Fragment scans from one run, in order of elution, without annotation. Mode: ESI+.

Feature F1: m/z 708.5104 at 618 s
<peaks>
> 551.3275 [100]
> 495.2640 [95]
> 607.3903 [85]
> 663.4524 [51]
> 552.3308 [36]
> 608.3926 [33]
> 496.2671 [28]
> 664.4560 [21]
> 439.2022 [15]
> 609.3961 [8]
> 553.3320 [8]
> 665.4564 [4]
> 497.2701 [4]
> 440.2058 [3]
</peaks>

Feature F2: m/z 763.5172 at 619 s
<peaks>
> 101.0728 [100]
> 102.0755 [11]
> 102.1292 [11]
> 101.0434 [7]
> 164.0117 [5]
> 100.1144 [5]
> 99.0905 [4]
> 98.0745 [3]
> 146.9813 [3]
> 101.1095 [3]
> 621.5023 [3]
</peaks>

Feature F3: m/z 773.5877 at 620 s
<peaks>
> 773.5853 [100]
> 219.1740 [80]
> 220.1787 [12]
> 509.3269 [5]
> 111.0921 [4]
> 510.3545 [4]
> 511.3541 [3]
> 163.1102 [3]
> 305.1894 [3]
> 455.2882 [3]
> 456.2994 [2]
> 686.4705 [2]
> 109.0778 [2]
> 686.4306 [2]
</peaks>

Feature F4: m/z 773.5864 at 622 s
<peaks>
> 773.5859 [100]
> 219.1777 [91]
> 220.1786 [18]
> 111.0945 [17]
> 163.1140 [10]
> 608.3964 [9]
> 509.3319 [8]
> 497.3461 [5]
> 510.3255 [5]
> 219.1382 [5]
> 234.0841 [5]
> 603.3720 [5]
> 431.7841 [5]
> 551.3312 [5]
</peaks>

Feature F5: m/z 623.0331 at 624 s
<peaks>
> 623.0302 [100]
> 540.0073 [80]
> 558.0129 [40]
> 477.9882 [38]
> 620.7122 [37]
> 475.9995 [20]
> 393.9814 [18]
> 455.9876 [15]
> 287.9472 [14]
> 351.9595 [13]
> 331.9602 [12]
> 519.9993 [11]
> 541.0099 [10]
> 413.9747 [10]
</peaks>

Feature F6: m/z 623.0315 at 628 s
<peaks>
> 540.0060 [100]
> 623.0319 [82]
> 477.9828 [45]
> 620.7067 [39]
> 558.0159 [30]
> 393.9697 [29]
> 475.9964 [24]
> 541.0175 [17]
> 415.9751 [15]
> 352.9454 [13]
> 289.9484 [12]
> 331.9565 [12]
> 457.9835 [10]
> 413.9717 [10]
</peaks>

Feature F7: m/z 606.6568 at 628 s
<peaks>
> 606.6575 [100]
> 323.3317 [13]
> 284.2880 [11]
> 324.3313 [9]
> 563.4193 [9]
> 267.2610 [7]
> 603.5610 [7]
> 340.3855 [5]
> 296.3283 [5]
> 328.3519 [4]
> 135.0099 [4]
> 455.1231 [4]
> 228.0233 [4]
> 318.1477 [4]
</peaks>

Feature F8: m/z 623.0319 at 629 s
<peaks>
> 540.0015 [100]
> 623.0344 [68]
> 477.9892 [45]
> 620.7032 [45]
> 393.9666 [39]
> 558.0200 [27]
> 455.9883 [27]
> 415.9733 [24]
> 413.9846 [20]
> 351.9585 [19]
> 168.0033 [16]
> 475.9999 [15]
> 373.9626 [14]
> 331.9534 [13]
</peaks>

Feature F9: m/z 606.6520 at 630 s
<peaks>
> 606.6533 [100]
> 284.2858 [11]
> 328.3551 [11]
> 590.6664 [7]
> 604.6353 [7]
> 285.2986 [6]
> 563.4307 [5]
> 179.0681 [5]
> 564.4176 [5]
> 324.3279 [4]
> 151.1461 [4]
> 123.1140 [4]
> 352.4003 [4]
> 121.0620 [4]
</peaks>

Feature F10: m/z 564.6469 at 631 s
<peaks>
> 564.6414 [100]
> 284.3273 [2]
> 312.3599 [1]
> 340.3928 [1]
> 562.6291 [1]
> 328.3508 [1]
> 310.3097 [1]
> 282.2762 [1]
> 285.3420 [1]
> 256.2952 [1]
> 299.3000 [1]
> 561.5272 [1]
> 525.4124 [1]
</peaks>

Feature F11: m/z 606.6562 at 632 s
<peaks>
> 606.6554 [100]
> 284.2952 [19]
> 323.3278 [15]
> 340.3966 [10]
> 123.1210 [7]
> 328.3690 [7]
> 352.3994 [5]
> 604.6296 [5]
> 285.2966 [5]
> 325.2049 [5]
> 604.6729 [4]
> 323.2133 [4]
> 565.4685 [4]
> 110.0915 [4]
</peaks>

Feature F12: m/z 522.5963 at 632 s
<peaks>
> 522.5924 [100]
> 270.3102 [19]
> 282.3119 [17]
> 520.5836 [11]
> 356.3885 [11]
> 328.3482 [11]
> 296.3151 [8]
> 329.3631 [6]
> 520.5296 [6]
> 268.2927 [6]
> 301.3363 [6]
> 506.5489 [6]
> 311.3461 [6]
> 193.0860 [5]
</peaks>

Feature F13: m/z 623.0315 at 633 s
<peaks>
> 623.0346 [100]
> 540.0065 [86]
> 620.7013 [69]
> 477.9886 [44]
> 558.0221 [25]
> 455.9882 [21]
> 475.9949 [17]
> 353.9529 [14]
> 393.9742 [14]
> 539.9576 [12]
> 351.9619 [11]
> 331.9555 [11]
> 395.9667 [11]
> 415.9756 [11]
</peaks>

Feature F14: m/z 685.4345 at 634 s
<peaks>
> 685.4315 [100]
> 615.4979 [41]
> 616.4990 [15]
> 617.5073 [3]
> 505.3584 [3]
> 323.1443 [3]
> 683.3303 [2]
> 139.0726 [2]
> 498.2761 [2]
> 261.1077 [2]
> 615.4124 [2]
> 681.5570 [2]
> 530.3416 [2]
> 683.4271 [2]
</peaks>

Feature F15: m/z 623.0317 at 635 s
<peaks>
> 623.0341 [100]
> 540.0065 [100]
> 558.0177 [58]
> 477.9935 [56]
> 620.7029 [50]
> 475.9820 [37]
> 393.9667 [35]
> 300.3296 [28]
> 455.9875 [24]
> 413.9797 [20]
> 352.9466 [19]
> 351.9645 [16]
> 415.9781 [14]
> 282.3244 [14]
</peaks>

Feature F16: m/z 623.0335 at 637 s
<peaks>
> 623.0352 [100]
> 540.0114 [87]
> 477.9911 [60]
> 620.6984 [48]
> 558.0178 [38]
> 475.9935 [25]
> 393.9672 [20]
> 455.9857 [19]
> 269.9326 [18]
> 332.9367 [18]
> 331.9521 [17]
> 267.9406 [16]
> 289.9453 [14]
> 291.9410 [12]
</peaks>

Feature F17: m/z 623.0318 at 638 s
<peaks>
> 540.0079 [100]
> 623.0327 [91]
> 620.7045 [55]
> 477.9840 [45]
> 558.0158 [38]
> 413.9734 [32]
> 475.9879 [23]
> 415.9655 [23]
> 351.9602 [23]
> 393.9769 [23]
> 620.6323 [16]
> 331.9529 [16]
> 456.0025 [15]
> 457.9809 [14]
</peaks>

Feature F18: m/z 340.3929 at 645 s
<peaks>
> 340.3911 [100]
> 280.2668 [6]
> 164.0397 [4]
> 107.0882 [4]
</peaks>

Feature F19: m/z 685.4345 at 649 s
<peaks>
> 685.4329 [100]
> 323.1485 [12]
> 505.3426 [12]
> 133.0404 [6]
> 342.2946 [6]
> 601.4684 [6]
> 623.6171 [6]
> 323.0845 [5]
> 245.0335 [5]
> 506.3293 [5]
</peaks>

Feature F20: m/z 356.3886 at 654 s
<peaks>
> 354.4082 [100]
> 310.3472 [24]
> 300.3225 [14]
> 254.2856 [4]
> 311.3469 [4]
> 268.3026 [3]
> 170.1894 [3]
> 282.3166 [3]
> 273.3026 [2]
> 301.3268 [2]
> 284.3208 [2]
> 103.0769 [2]
</peaks>

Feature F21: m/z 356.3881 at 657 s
<peaks>
> 300.3248 [100]
> 354.4076 [32]
> 301.3289 [25]
> 282.3151 [11]
> 310.3443 [6]
> 283.3277 [2]
</peaks>

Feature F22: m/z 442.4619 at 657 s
<peaks>
> 340.3917 [100]
> 338.3735 [90]
> 356.3872 [76]
> 341.3947 [25]
> 339.3824 [20]
> 300.3228 [17]
> 301.3300 [15]
> 352.3926 [13]
> 424.4480 [13]
> 340.3517 [12]
> 282.3111 [10]
> 357.3903 [7]
> 215.1274 [6]
> 324.3555 [6]
</peaks>

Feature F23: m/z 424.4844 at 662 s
<peaks>
> 424.4846 [100]
> 284.3329 [8]
> 172.2007 [6]
> 356.3811 [6]
> 199.1037 [5]
> 235.1139 [5]
> 338.3809 [4]
> 233.9316 [4]
> 281.1271 [4]
> 283.2076 [4]
> 309.1625 [4]
</peaks>

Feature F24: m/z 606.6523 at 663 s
<peaks>
> 606.6536 [100]
> 267.2682 [10]
> 323.3254 [9]
> 324.3283 [8]
> 296.3294 [7]
> 284.3263 [7]
> 590.6474 [6]
> 198.1766 [5]
> 400.9890 [5]
> 538.4840 [5]
> 346.1497 [5]
> 373.3743 [5]
> 332.1018 [5]
> 475.2584 [5]
</peaks>

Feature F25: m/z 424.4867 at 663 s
<peaks>
> 424.4841 [100]
> 338.3820 [12]
> 422.4839 [11]
> 95.0893 [8]
> 289.0931 [6]
> 357.1895 [5]
> 252.1311 [5]
> 384.0286 [5]
> 173.0217 [5]
> 298.3112 [4]
> 142.1146 [4]
> 228.2677 [4]
> 254.2834 [4]
> 325.1721 [4]
</peaks>

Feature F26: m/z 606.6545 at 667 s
<peaks>
> 606.6545 [100]
> 267.2693 [29]
> 296.3311 [18]
> 284.2936 [11]
> 323.3382 [10]
> 352.3560 [9]
> 371.3654 [7]
> 372.9780 [7]
> 338.3758 [7]
> 565.4656 [7]
> 111.1188 [6]
> 155.1456 [6]
> 328.3519 [6]
> 604.6763 [6]
</peaks>

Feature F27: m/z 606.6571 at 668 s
<peaks>
> 606.6541 [100]
> 323.3261 [17]
> 352.3790 [12]
> 282.3111 [9]
> 267.2569 [8]
> 604.6850 [8]
> 354.3897 [7]
> 603.5427 [7]
> 284.2925 [7]
> 324.3220 [6]
> 603.4693 [6]
> 489.4615 [6]
> 293.1216 [6]
> 311.1827 [6]
</peaks>

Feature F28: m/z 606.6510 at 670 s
<peaks>
> 606.6531 [100]
> 267.2647 [23]
> 284.2943 [11]
> 400.3366 [8]
> 604.6699 [8]
> 353.2347 [8]
> 285.3014 [8]
> 328.3534 [7]
> 370.3720 [7]
> 296.3294 [7]
> 297.3348 [7]
> 604.4081 [6]
> 239.0951 [6]
> 356.3883 [6]
</peaks>

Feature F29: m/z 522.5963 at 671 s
<peaks>
> 522.5931 [100]
> 296.3350 [18]
> 328.3561 [16]
> 519.4587 [14]
> 329.3724 [9]
> 481.2741 [8]
> 330.8358 [7]
> 293.0747 [7]
> 283.0851 [6]
> 235.1338 [6]
> 272.3024 [6]
> 164.0798 [6]
> 300.3186 [6]
> 455.2986 [6]
</peaks>

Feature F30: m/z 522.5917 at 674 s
<peaks>
> 522.5941 [100]
> 328.3551 [17]
> 296.3305 [12]
> 481.2847 [8]
> 268.2963 [7]
> 221.0830 [7]
> 519.4606 [7]
> 455.2476 [7]
> 270.3223 [6]
> 520.5782 [6]
> 268.3229 [6]
> 437.2371 [6]
> 333.1919 [5]
> 356.3833 [5]
</peaks>

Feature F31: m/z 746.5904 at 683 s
<peaks>
> 678.5982 [100]
> 679.5907 [17]
> 353.2246 [13]
> 680.5980 [12]
> 700.5640 [6]
> 183.0659 [5]
> 267.0881 [5]
> 354.2284 [4]
> 371.1399 [4]
> 701.5882 [4]
> 638.9532 [4]
> 701.7176 [4]
> 158.9698 [4]
</peaks>

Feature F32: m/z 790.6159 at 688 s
<peaks>
> 722.6245 [100]
> 723.6342 [54]
> 420.2683 [21]
> 724.6371 [9]
> 587.5562 [7]
> 725.6207 [6]
> 421.2696 [6]
> 422.2757 [4]
> 687.0345 [4]
> 722.5120 [3]
> 190.9683 [3]
> 158.9674 [3]
> 263.1986 [3]
> 195.0004 [3]
</peaks>

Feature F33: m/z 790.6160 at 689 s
<peaks>
> 722.6274 [100]
> 723.6346 [53]
> 420.2708 [33]
> 724.6315 [11]
> 421.2732 [4]
> 176.0332 [2]
> 723.5421 [2]
> 588.5506 [2]
> 725.6429 [2]
> 322.2808 [2]
</peaks>

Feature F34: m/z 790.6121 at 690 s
<peaks>
> 722.6251 [100]
> 723.6280 [46]
> 420.2663 [26]
> 724.6288 [13]
> 725.6404 [4]
> 120.9858 [2]
</peaks>

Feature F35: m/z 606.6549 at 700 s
<peaks>
> 606.6571 [100]
> 323.3362 [9]
> 267.2793 [6]
> 340.3874 [5]
> 342.6576 [5]
> 300.3344 [4]
> 476.9213 [4]
> 604.4996 [4]
> 115.9661 [4]
> 352.3964 [4]
> 569.4738 [4]
> 500.9701 [4]
> 284.3279 [4]
> 340.3137 [4]
</peaks>

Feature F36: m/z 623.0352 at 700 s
<peaks>
> 540.0037 [100]
> 623.0408 [77]
> 620.6968 [48]
> 477.9980 [46]
> 558.0223 [37]
> 455.9955 [29]
> 415.9749 [28]
> 475.9939 [24]
> 413.9737 [23]
> 331.9517 [20]
> 351.9619 [19]
> 300.3248 [14]
> 620.7436 [14]
> 537.5971 [14]
</peaks>

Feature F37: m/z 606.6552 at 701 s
<peaks>
> 606.6556 [100]
> 323.3398 [10]
> 328.3481 [7]
> 590.6139 [6]
> 385.3989 [6]
> 557.4081 [5]
> 296.2918 [5]
> 284.3227 [5]
> 284.2703 [5]
> 305.0009 [5]
> 603.5857 [5]
</peaks>

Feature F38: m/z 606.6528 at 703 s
<peaks>
> 606.6549 [100]
> 300.2006 [8]
> 284.2990 [7]
> 328.3608 [7]
> 604.4012 [7]
> 354.3684 [5]
> 109.1030 [5]
> 370.3691 [5]
> 237.0345 [5]
> 339.3744 [5]
> 267.2737 [5]
> 281.2957 [5]
> 282.3233 [4]
> 323.3354 [4]
</peaks>

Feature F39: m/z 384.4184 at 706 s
<peaks>
> 272.2939 [100]
> 254.2859 [67]
> 382.4404 [23]
> 256.2982 [22]
> 384.4189 [20]
> 282.3193 [11]
> 300.3172 [10]
> 273.2901 [9]
> 184.2045 [9]
> 111.1186 [9]
> 240.2665 [8]
> 382.3993 [7]
> 255.2853 [7]
> 170.1893 [6]
</peaks>

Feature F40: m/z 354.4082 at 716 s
<peaks>
> 354.4077 [100]
> 237.1433 [5]
> 181.0870 [5]
> 223.0983 [5]
> 174.9630 [4]
</peaks>

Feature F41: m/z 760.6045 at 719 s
<peaks>
> 692.6156 [100]
> 693.6187 [51]
> 694.6282 [11]
> 164.0106 [5]
> 714.6099 [5]
> 692.5269 [5]
> 695.6146 [4]
> 757.7028 [4]
> 277.1091 [3]
> 179.1095 [3]
> 135.1166 [3]
> 368.2384 [3]
> 166.0946 [3]
> 175.0317 [3]
</peaks>

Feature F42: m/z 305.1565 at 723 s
<peaks>
> 305.1586 [100]
> 303.1338 [10]
> 249.1466 [7]
> 144.0443 [6]
> 278.0807 [5]
> 205.1551 [5]
</peaks>

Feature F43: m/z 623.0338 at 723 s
<peaks>
> 540.0021 [100]
> 623.0338 [94]
> 620.7048 [56]
> 558.0184 [54]
> 475.9943 [42]
> 393.9702 [37]
> 477.9921 [34]
> 214.9954 [19]
> 301.3232 [19]
> 620.6167 [16]
> 300.3278 [15]
> 371.9699 [15]
> 621.4170 [15]
> 455.9900 [15]
</peaks>

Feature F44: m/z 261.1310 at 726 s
<peaks>
> 261.1296 [100]
> 189.0728 [8]
> 184.1069 [6]
> 231.8657 [6]
> 232.2360 [6]
> 152.0457 [5]
> 175.0737 [5]
> 174.0844 [5]
> 235.0916 [5]
</peaks>

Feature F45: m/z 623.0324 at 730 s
<peaks>
> 623.0349 [100]
> 540.0067 [100]
> 477.9896 [31]
> 558.0122 [29]
> 393.9731 [28]
> 620.7065 [21]
> 475.9932 [21]
> 455.9887 [17]
> 413.9766 [15]
> 415.9739 [14]
> 331.9553 [14]
> 541.0073 [10]
> 353.9514 [8]
> 351.9624 [8]
</peaks>

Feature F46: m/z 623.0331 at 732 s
<peaks>
> 540.0046 [100]
> 623.0330 [92]
> 477.9880 [30]
> 558.0181 [29]
> 475.9933 [27]
> 393.9685 [25]
> 455.9849 [19]
> 413.9789 [16]
> 541.0066 [13]
> 620.7025 [13]
> 331.9498 [13]
> 415.9699 [12]
> 351.9635 [11]
> 289.9437 [8]
</peaks>

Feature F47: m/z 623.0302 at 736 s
<peaks>
> 623.0322 [100]
> 540.0035 [98]
> 477.9892 [32]
> 558.0146 [30]
> 455.9841 [25]
> 393.9689 [21]
> 475.9950 [18]
> 331.9561 [16]
> 413.9758 [13]
> 216.9264 [13]
> 351.9597 [12]
> 541.0023 [12]
> 289.9428 [10]
> 620.7131 [10]
</peaks>

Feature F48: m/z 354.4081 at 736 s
<peaks>
> 354.4074 [100]
> 230.1399 [40]
> 148.0889 [21]
> 173.0872 [16]
> 213.1115 [11]
> 124.0872 [7]
> 254.1433 [7]
> 255.1357 [7]
> 232.1257 [6]
> 149.0925 [6]
> 172.0869 [6]
> 191.0010 [6]
> 295.1224 [5]
> 339.1900 [5]
</peaks>

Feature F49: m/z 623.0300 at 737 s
<peaks>
> 623.0338 [100]
> 540.0057 [98]
> 477.9904 [44]
> 558.0154 [37]
> 475.9940 [33]
> 455.9848 [22]
> 393.9704 [22]
> 413.9810 [15]
> 415.9734 [15]
> 351.9556 [11]
> 226.9522 [11]
> 541.0131 [10]
> 331.9599 [9]
> 329.9586 [7]
</peaks>

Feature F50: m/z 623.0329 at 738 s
<peaks>
> 623.0315 [100]
> 540.0062 [94]
> 477.9875 [36]
> 558.0179 [30]
> 455.9860 [21]
> 393.9718 [20]
> 475.9960 [20]
> 541.0102 [15]
> 415.9738 [13]
> 413.9767 [12]
> 331.9549 [12]
> 351.9611 [8]
> 395.9691 [8]
> 289.9423 [7]
</peaks>

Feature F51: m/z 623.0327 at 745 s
<peaks>
> 540.0049 [100]
> 623.0315 [99]
> 477.9881 [37]
> 558.0159 [33]
> 475.9946 [25]
> 393.9697 [23]
> 455.9875 [21]
> 415.9740 [16]
> 413.9765 [13]
> 331.9557 [12]
> 541.0087 [12]
> 457.9825 [8]
> 351.9603 [8]
> 289.9433 [6]
</peaks>

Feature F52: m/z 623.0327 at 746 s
<peaks>
> 623.0322 [100]
> 540.0054 [92]
> 477.9890 [37]
> 558.0162 [33]
> 475.9936 [24]
> 455.9879 [22]
> 393.9701 [20]
> 415.9738 [15]
> 413.9775 [14]
> 331.9540 [12]
> 541.0103 [11]
> 351.9585 [8]
> 289.9441 [6]
> 457.9867 [5]
</peaks>

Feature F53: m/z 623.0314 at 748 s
<peaks>
> 540.0072 [100]
> 623.0345 [93]
> 477.9897 [40]
> 558.0184 [32]
> 475.9940 [24]
> 455.9879 [22]
> 393.9698 [20]
> 413.9751 [16]
> 415.9730 [15]
> 541.0104 [12]
> 331.9545 [10]
> 351.9594 [9]
> 457.9815 [7]
> 289.9440 [6]
</peaks>

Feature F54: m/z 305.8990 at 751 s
<peaks>
> 226.8925 [100]
> 225.9032 [15]
> 254.8923 [15]
> 224.9029 [13]
> 282.8778 [12]
> 131.9752 [10]
> 235.8983 [10]
> 102.9709 [10]
> 198.9020 [10]
> 241.8806 [10]
> 253.8838 [10]
> 136.0809 [9]
> 172.8565 [8]
> 128.9689 [8]
</peaks>

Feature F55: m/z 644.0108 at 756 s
<peaks>
> 644.0120 [100]
> 602.0268 [17]
> 603.0358 [12]
> 622.0302 [11]
> 250.9364 [11]
> 506.1886 [11]
> 540.0173 [11]
> 266.9122 [10]
> 404.8761 [8]
> 552.4122 [8]
> 95.0883 [8]
> 517.8439 [7]
> 637.9828 [7]
> 209.9788 [7]
</peaks>

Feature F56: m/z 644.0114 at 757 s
<peaks>
> 644.0112 [100]
> 602.0248 [34]
> 431.8782 [11]
> 518.0030 [11]
> 393.9588 [8]
> 633.9799 [8]
> 317.0434 [8]
> 582.0195 [8]
> 602.0693 [7]
> 222.9410 [7]
> 168.0078 [7]
> 264.8755 [6]
> 398.9104 [6]
> 311.0171 [6]
</peaks>

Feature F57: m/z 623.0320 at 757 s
<peaks>
> 540.0066 [100]
> 623.0325 [97]
> 477.9884 [41]
> 558.0170 [31]
> 393.9706 [22]
> 475.9944 [22]
> 455.9867 [17]
> 413.9763 [13]
> 415.9724 [12]
> 331.9534 [11]
> 541.0084 [10]
> 351.9583 [8]
> 457.9837 [6]
> 559.0233 [5]
</peaks>

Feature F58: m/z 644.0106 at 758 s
<peaks>
> 644.0084 [100]
> 602.0139 [38]
> 622.0089 [19]
> 222.9471 [10]
> 439.5229 [10]
> 407.8177 [7]
> 266.9034 [7]
> 393.9719 [7]
> 479.7417 [7]
> 363.8170 [7]
> 562.0033 [7]
> 494.8061 [6]
> 470.4005 [6]
> 270.0073 [6]
</peaks>

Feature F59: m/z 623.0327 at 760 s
<peaks>
> 540.0063 [100]
> 623.0332 [84]
> 477.9898 [39]
> 558.0159 [32]
> 475.9931 [23]
> 393.9711 [20]
> 455.9869 [18]
> 413.9760 [14]
> 415.9735 [12]
> 331.9537 [10]
> 541.0114 [10]
> 351.9594 [8]
> 457.9820 [6]
> 391.9762 [5]
</peaks>

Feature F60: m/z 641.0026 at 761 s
<peaks>
> 602.0224 [100]
> 603.0381 [20]
> 641.0120 [18]
> 582.0410 [10]
> 606.3519 [10]
> 481.7898 [10]
> 266.9117 [9]
> 544.7325 [9]
> 602.9996 [9]
> 123.9984 [9]
> 467.9038 [9]
> 619.9571 [9]
> 527.8650 [9]
> 543.4120 [9]
</peaks>

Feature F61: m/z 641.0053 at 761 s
<peaks>
> 602.0253 [100]
> 250.9423 [13]
> 641.0042 [11]
> 582.0131 [10]
> 603.0369 [10]
> 517.9992 [7]
> 540.0034 [6]
> 622.0418 [6]
> 455.9837 [6]
> 511.9163 [6]
> 401.2777 [5]
> 384.8842 [5]
> 511.1581 [5]
> 151.9836 [4]
</peaks>

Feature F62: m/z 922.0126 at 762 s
<peaks>
> 922.0127 [100]
> 622.0364 [11]
> 314.8947 [8]
> 644.0156 [8]
> 780.2081 [7]
> 649.5900 [7]
> 731.6114 [7]
> 723.9927 [7]
> 732.8702 [6]
> 735.5321 [6]
> 476.9427 [5]
> 178.9799 [5]
> 623.0163 [5]
> 714.0016 [5]
</peaks>

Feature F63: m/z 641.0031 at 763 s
<peaks>
> 602.0179 [100]
> 603.0301 [24]
> 640.9982 [17]
> 250.9387 [16]
> 539.9957 [14]
> 622.0253 [14]
> 455.9825 [12]
> 266.9084 [12]
> 604.0250 [8]
> 582.0074 [8]
> 214.9169 [8]
> 521.9838 [7]
> 540.8560 [7]
> 467.8167 [7]
</peaks>

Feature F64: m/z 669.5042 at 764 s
<peaks>
> 622.0300 [100]
> 602.0251 [24]
> 623.0353 [13]
> 641.0003 [12]
> 539.9975 [8]
> 250.9364 [8]
> 603.0100 [6]
> 579.7253 [5]
> 622.9676 [5]
> 589.8900 [5]
> 550.4365 [5]
> 648.9858 [5]
> 581.9995 [4]
> 497.5571 [4]
</peaks>

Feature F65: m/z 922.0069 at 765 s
<peaks>
> 922.0108 [100]
> 622.0236 [45]
> 705.9816 [9]
> 740.5328 [9]
> 371.2095 [7]
> 799.2147 [7]
> 836.3706 [7]
> 411.7841 [7]
> 652.7596 [7]
> 813.1101 [7]
> 847.5192 [7]
> 250.9385 [7]
> 477.1427 [7]
> 790.0073 [6]
</peaks>

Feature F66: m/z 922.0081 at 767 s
<peaks>
> 922.0100 [100]
> 622.0224 [23]
> 540.0013 [9]
> 711.9226 [6]
> 434.9263 [6]
> 250.9433 [5]
> 579.0635 [4]
> 319.0623 [4]
> 425.8108 [4]
> 629.8380 [4]
> 740.0192 [4]
> 467.1546 [4]
> 588.6980 [4]
> 705.9661 [4]
</peaks>

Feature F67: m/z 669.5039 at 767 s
<peaks>
> 622.0252 [100]
> 602.0226 [59]
> 623.0246 [18]
> 540.0103 [14]
> 641.0123 [11]
> 603.0148 [7]
> 556.8232 [7]
> 582.0208 [6]
> 517.1492 [6]
> 106.0494 [5]
> 520.0065 [5]
> 637.9808 [5]
> 649.9740 [5]
> 381.1640 [5]
</peaks>

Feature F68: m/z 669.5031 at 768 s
<peaks>
> 622.0256 [100]
> 602.0242 [57]
> 540.0062 [24]
> 623.0370 [15]
> 640.9910 [12]
> 648.4800 [8]
> 477.9902 [7]
> 604.0353 [7]
> 603.0573 [6]
> 521.0184 [6]
> 520.0040 [6]
> 531.0423 [6]
> 500.0013 [6]
> 191.9600 [5]
</peaks>

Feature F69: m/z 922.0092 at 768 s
<peaks>
> 922.0123 [100]
> 622.0319 [37]
> 615.7739 [7]
> 789.9939 [6]
> 348.0104 [5]
> 465.1210 [4]
> 109.1039 [4]
> 624.0397 [4]
> 262.8740 [4]
> 602.3719 [4]
> 807.7856 [4]
> 852.9394 [4]
</peaks>

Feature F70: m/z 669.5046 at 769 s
<peaks>
> 622.0291 [100]
> 602.0283 [35]
> 623.0284 [17]
> 540.0034 [9]
> 477.9856 [8]
> 621.9734 [7]
> 629.0037 [6]
> 467.3635 [5]
> 603.0110 [5]
> 356.9576 [5]
> 518.0114 [5]
> 201.9867 [5]
> 641.4821 [5]
> 595.9838 [4]
</peaks>

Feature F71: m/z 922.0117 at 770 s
<peaks>
> 922.0131 [100]
> 622.0283 [25]
> 456.0636 [7]
> 504.3926 [6]
> 706.7001 [6]
> 630.2113 [6]
> 813.8393 [6]
> 290.9893 [6]
> 760.4302 [5]
> 768.1661 [5]
> 473.8969 [5]
> 413.2672 [5]
> 299.1675 [5]
> 833.7632 [5]
</peaks>

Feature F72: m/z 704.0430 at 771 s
<peaks>
> 644.0134 [100]
> 602.0227 [25]
> 582.0269 [14]
> 645.0087 [12]
> 622.0379 [9]
> 687.0032 [6]
> 658.0537 [6]
> 666.0119 [6]
> 677.9901 [6]
> 540.0189 [6]
> 685.9907 [5]
> 603.0190 [5]
> 560.1307 [5]
> 337.2108 [5]
</peaks>

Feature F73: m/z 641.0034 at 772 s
<peaks>
> 602.0218 [100]
> 603.0294 [21]
> 640.9993 [7]
> 604.0236 [5]
> 204.9777 [5]
> 541.9937 [5]
> 622.0223 [4]
> 582.0206 [4]
> 539.9958 [4]
> 471.3408 [4]
> 332.9384 [3]
> 373.9566 [3]
> 525.8100 [3]
> 533.4057 [3]
</peaks>

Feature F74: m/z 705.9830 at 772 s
<peaks>
> 644.0081 [100]
> 602.0168 [36]
> 705.9831 [35]
> 645.0123 [24]
> 622.0293 [14]
> 214.9241 [8]
> 341.2010 [8]
> 603.0239 [8]
> 703.9965 [7]
> 553.9537 [7]
> 582.0074 [7]
> 604.0181 [7]
> 138.9950 [6]
> 599.1155 [6]
</peaks>

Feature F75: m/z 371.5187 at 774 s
<peaks>
> 247.9298 [100]
> 290.9828 [70]
> 120.9781 [63]
> 300.9908 [53]
> 318.9980 [49]
> 250.9389 [47]
> 253.8292 [45]
> 180.9810 [44]
> 243.9367 [44]
> 320.9931 [43]
> 348.0024 [41]
</peaks>

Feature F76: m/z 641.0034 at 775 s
<peaks>
> 602.0222 [100]
> 641.0095 [13]
> 603.0139 [12]
> 540.0035 [10]
> 622.0413 [8]
> 582.0115 [7]
> 582.0454 [7]
> 622.1332 [4]
> 518.0049 [4]
> 519.0103 [4]
> 522.0024 [4]
> 604.0335 [3]
> 350.9420 [3]
> 448.4538 [3]
</peaks>

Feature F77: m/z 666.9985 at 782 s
<peaks>
> 622.0281 [100]
> 602.0225 [32]
> 623.0374 [22]
> 540.0027 [8]
> 624.0561 [6]
> 641.0084 [5]
> 642.0143 [5]
> 603.0178 [5]
> 444.1614 [5]
> 337.1930 [5]
> 457.9286 [5]
> 649.0139 [5]
> 387.2138 [5]
> 496.6973 [4]
</peaks>

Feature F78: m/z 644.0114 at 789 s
<peaks>
> 644.0109 [100]
> 602.0195 [70]
> 603.0200 [14]
> 518.0082 [13]
> 639.9595 [11]
> 288.9889 [9]
> 619.9666 [9]
> 455.9878 [9]
> 604.0416 [8]
> 435.9712 [7]
> 393.9680 [7]
> 637.9910 [7]
> 582.0286 [6]
> 617.9793 [6]
</peaks>

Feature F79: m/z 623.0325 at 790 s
<peaks>
> 623.0321 [100]
> 540.0064 [95]
> 477.9886 [32]
> 558.0165 [30]
> 393.9702 [23]
> 475.9933 [22]
> 455.9887 [18]
> 415.9714 [14]
> 413.9780 [13]
> 541.0085 [11]
> 331.9556 [10]
> 351.9595 [7]
> 289.9430 [7]
> 457.9841 [6]
</peaks>

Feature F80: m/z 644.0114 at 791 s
<peaks>
> 644.0106 [100]
> 602.0235 [65]
> 603.0378 [19]
> 582.0222 [17]
> 455.9751 [10]
> 619.9658 [9]
> 637.9713 [8]
> 518.0071 [8]
> 520.0164 [8]
> 540.0062 [8]
> 562.0222 [7]
> 456.0074 [7]
> 479.9935 [6]
> 479.9605 [6]
</peaks>

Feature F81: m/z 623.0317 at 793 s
<peaks>
> 540.0062 [100]
> 623.0327 [92]
> 477.9891 [40]
> 558.0178 [36]
> 393.9702 [25]
> 475.9939 [24]
> 455.9868 [20]
> 413.9769 [16]
> 415.9725 [14]
> 331.9533 [11]
> 541.0060 [11]
> 351.9607 [8]
> 289.9426 [7]
> 353.9552 [6]
</peaks>

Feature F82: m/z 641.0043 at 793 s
<peaks>
> 602.0236 [100]
> 641.0089 [17]
> 603.0244 [13]
> 540.0112 [9]
> 138.9947 [6]
> 479.9869 [5]
> 287.9336 [4]
> 496.0515 [4]
> 459.9925 [4]
> 292.9323 [4]
> 604.0125 [4]
> 475.1793 [3]
> 351.9706 [3]
</peaks>

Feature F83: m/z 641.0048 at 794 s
<peaks>
> 602.0240 [100]
> 603.0263 [10]
> 540.0072 [9]
> 582.0372 [8]
> 562.0093 [8]
> 641.0106 [7]
> 337.2020 [6]
> 309.9934 [6]
> 287.9500 [5]
> 580.4078 [5]
> 619.9619 [5]
> 604.0433 [5]
> 455.3119 [4]
> 228.9726 [4]
</peaks>

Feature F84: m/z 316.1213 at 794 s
<peaks>
> 316.1190 [100]
> 260.0623 [65]
> 262.0602 [28]
> 285.8933 [15]
> 163.1112 [11]
> 261.0595 [11]
> 135.1248 [10]
> 107.0437 [9]
> 204.9351 [9]
> 302.0919 [8]
> 255.0020 [7]
> 167.1453 [7]
> 211.8678 [7]
> 232.0693 [7]
</peaks>

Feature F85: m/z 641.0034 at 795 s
<peaks>
> 602.0184 [100]
> 603.0303 [9]
> 582.0082 [8]
> 540.0060 [6]
> 637.9812 [5]
> 604.0335 [4]
> 622.0425 [4]
> 249.0416 [4]
> 455.9922 [3]
> 517.9916 [3]
> 530.7651 [3]
> 601.8787 [3]
> 141.0220 [3]
> 228.1653 [3]
</peaks>

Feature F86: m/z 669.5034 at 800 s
<peaks>
> 622.0228 [100]
> 602.0234 [27]
> 623.0270 [19]
> 539.9958 [13]
> 603.0239 [10]
> 562.0214 [7]
> 338.8630 [6]
> 376.1291 [5]
> 639.4462 [5]
> 592.2576 [5]
</peaks>

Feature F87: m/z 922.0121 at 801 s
<peaks>
> 922.0150 [100]
> 622.0241 [10]
> 679.6826 [5]
> 641.1594 [5]
> 740.9803 [4]
> 497.1554 [4]
> 594.6642 [4]
> 209.0009 [4]
> 256.8721 [4]
> 587.8518 [4]
> 301.2062 [4]
</peaks>

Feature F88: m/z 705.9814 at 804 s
<peaks>
> 644.0068 [100]
> 705.9731 [45]
> 602.0208 [45]
> 645.0174 [12]
> 603.0096 [12]
> 582.0174 [11]
> 454.1956 [7]
> 518.0219 [6]
> 685.9713 [5]
> 622.0168 [5]
> 686.9857 [5]
> 356.2284 [5]
> 215.0062 [5]
> 313.1964 [5]
</peaks>

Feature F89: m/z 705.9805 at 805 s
<peaks>
> 644.0103 [100]
> 602.0250 [50]
> 705.9877 [40]
> 685.9841 [17]
> 518.0079 [15]
> 645.0093 [13]
> 540.0054 [10]
> 582.0134 [9]
> 583.0170 [9]
> 677.9940 [8]
> 319.0161 [7]
> 412.0290 [6]
> 158.9619 [6]
> 621.9799 [5]
</peaks>

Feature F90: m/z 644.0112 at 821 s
<peaks>
> 644.0129 [100]
> 602.0208 [56]
> 582.0171 [9]
> 435.9923 [6]
> 562.0068 [6]
> 603.0214 [6]
> 333.9482 [6]
> 540.0344 [5]
> 519.0014 [5]
> 440.0618 [5]
> 476.9742 [4]
> 540.0009 [4]
> 270.9743 [4]
> 398.9784 [4]
</peaks>

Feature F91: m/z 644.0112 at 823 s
<peaks>
> 644.0081 [100]
> 602.0280 [73]
> 582.0193 [8]
> 603.0330 [7]
> 455.9966 [6]
> 332.9726 [6]
> 637.9919 [6]
> 529.2841 [6]
> 230.9612 [5]
> 395.9612 [5]
> 619.9279 [5]
> 247.9427 [5]
> 165.0645 [5]
> 640.9600 [5]
</peaks>

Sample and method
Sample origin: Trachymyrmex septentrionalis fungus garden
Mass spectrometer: maXis
Material: fungus garden
Extract: dichloromethane:methanol 2:1
Method: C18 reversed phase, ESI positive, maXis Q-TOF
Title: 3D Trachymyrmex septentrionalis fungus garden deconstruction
